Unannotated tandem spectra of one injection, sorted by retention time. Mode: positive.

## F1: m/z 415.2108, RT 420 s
strong (>30%): 415.208
medium (5-30%): 136.063 161.104 177.132 195.135 201.159 243.039 247.027 274.911 357.239 398.306

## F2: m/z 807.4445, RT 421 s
strong (>30%): 415.212
medium (5-30%): 415.122 416.216 417.210 805.533
weak (<5%): 184.077 416.158

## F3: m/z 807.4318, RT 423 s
strong (>30%): 415.208
medium (5-30%): 184.073 299.194 416.211 417.218 805.529
weak (<5%): 137.059 805.377

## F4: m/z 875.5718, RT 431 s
strong (>30%): 875.572
medium (5-30%): 184.073 373.219
weak (<5%): 109.065 216.926 270.989 307.249 353.269 412.177 438.186 464.272 544.243 545.281 546.181 871.450

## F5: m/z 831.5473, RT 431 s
strong (>30%): 831.544
weak (<5%): 169.990 184.073 185.078 259.115 271.219 307.274 308.261 350.213 373.207 379.276 461.253 498.323 499.945 500.305 529.291 531.241

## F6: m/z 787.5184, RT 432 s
strong (>30%): 787.518
medium (5-30%): 184.070
weak (<5%): 308.267 309.257 349.204 356.147 431.220 457.322 483.225

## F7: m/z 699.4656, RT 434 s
strong (>30%): 699.464
weak (<5%): 325.208 343.193 349.198 373.199 379.279 419.225

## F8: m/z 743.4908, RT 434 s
strong (>30%): 743.488
weak (<5%): 140.067 184.066 325.210 337.215 349.196 353.261 379.289 385.257 386.278 386.311 387.285 438.310 441.291 463.243 463.279 705.510 707.517

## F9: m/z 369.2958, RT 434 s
strong (>30%): 369.294
weak (<5%): 140.064 173.135 208.196 241.158 333.139 340.226 367.271

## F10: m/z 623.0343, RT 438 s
strong (>30%): 477.988 540.006 558.020 623.031
medium (5-30%): 287.949 289.940 291.936 325.207 331.949 351.955 393.965 413.980 415.973 455.985 475.993 541.002
weak (<5%): 309.954 373.953

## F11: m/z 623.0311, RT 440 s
strong (>30%): 475.993 477.987 540.005 623.030
medium (5-30%): 204.974 287.948 289.943 331.949 351.955 352.948 353.961 393.973 413.977 415.978 455.981 457.989 541.007 558.009

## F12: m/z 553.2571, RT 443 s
strong (>30%): 553.257
medium (5-30%): 369.330 419.188
weak (<5%): 142.930 184.072 195.042 220.141 226.951 234.182 280.894 318.263 415.084 544.298 550.473

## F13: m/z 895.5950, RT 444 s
strong (>30%): 895.599
medium (5-30%): 226.959 553.212 553.262
weak (<5%): 216.939 239.020 283.116 486.216 505.269 555.237 893.600

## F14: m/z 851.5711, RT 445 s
strong (>30%): 851.572
weak (<5%): 184.079 200.946 214.096 325.190 326.221 339.287 412.899 554.226 696.560 735.126 808.018

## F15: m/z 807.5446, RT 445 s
strong (>30%): 807.544
weak (<5%): 184.074 185.076 262.928 325.220 427.222 433.182 483.370 491.309 551.585 803.499

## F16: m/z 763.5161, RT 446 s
strong (>30%): 763.517
weak (<5%): 107.046 149.022 184.072 189.167 213.009 226.074 283.271 285.243 351.180 351.222 375.169 375.224 507.282 537.449 549.402 761.394 761.567

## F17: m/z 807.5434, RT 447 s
strong (>30%): 807.545
medium (5-30%): 184.064
weak (<5%): 135.001 283.260 284.234 300.897 375.209 397.222 401.220 525.336 551.320 786.511 805.000

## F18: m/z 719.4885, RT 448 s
strong (>30%): 719.492
weak (<5%): 283.235 284.276 301.215 375.222 376.218 392.314 394.262 414.304 463.255

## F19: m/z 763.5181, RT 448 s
strong (>30%): 763.522
medium (5-30%): 184.070 185.077
weak (<5%): 184.030 185.056 239.099 301.207 326.149 375.231 405.296 410.276 437.307 507.250 585.939 651.475

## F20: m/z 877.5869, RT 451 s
strong (>30%): 877.587
weak (<5%): 119.082 177.111 209.949 301.211 309.272 310.269 310.300 443.245 875.604

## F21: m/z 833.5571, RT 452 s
strong (>30%): 833.560
weak (<5%): 184.073 301.208 310.288

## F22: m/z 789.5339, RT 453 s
strong (>30%): 789.533
weak (<5%): 184.072

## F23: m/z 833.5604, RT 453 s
strong (>30%): 833.562
weak (<5%): 184.069 301.209 309.257 309.282 310.276 337.199 339.198 351.209 579.414 580.439

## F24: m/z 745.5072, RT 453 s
strong (>30%): 745.508
weak (<5%): 310.281

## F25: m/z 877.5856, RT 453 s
strong (>30%): 877.586
weak (<5%): 279.224 474.291 621.418 745.523

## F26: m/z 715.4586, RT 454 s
strong (>30%): 715.453
medium (5-30%): 301.209 657.442
weak (<5%): 140.062 162.039 233.157 301.161 302.215 375.225 432.199 451.217 454.217 475.117 658.454 713.126

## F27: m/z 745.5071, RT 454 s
strong (>30%): 745.507
weak (<5%): 310.285

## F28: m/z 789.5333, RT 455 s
strong (>30%): 789.535
medium (5-30%): 184.072
weak (<5%): 109.099 182.018 185.077 210.109 309.263 310.280 312.244 377.210 377.245 421.301 474.358 507.259 569.267 605.543 787.484 787.580

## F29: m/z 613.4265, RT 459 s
strong (>30%): 613.428
medium (5-30%): 327.227 328.228
weak (<5%): 116.070 117.070 145.083 166.044 249.183 284.292 328.167 329.232 331.188 333.289 544.292 577.417 611.316 611.395

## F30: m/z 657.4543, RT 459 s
strong (>30%): 657.456
medium (5-30%): 377.244
weak (<5%): 123.092 141.123 178.092 275.132 277.206 315.299 327.219 335.158 355.182 355.244 359.113 371.199 378.241 394.264 654.348 655.452

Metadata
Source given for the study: animalia
MS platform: maXis
Preparation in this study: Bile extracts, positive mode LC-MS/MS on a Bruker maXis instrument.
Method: positive mode LC-MS/MS, maXis
Material: bile
Dataset: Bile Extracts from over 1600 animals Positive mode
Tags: Bile Acids, Animals, Bile Salts
MassIVE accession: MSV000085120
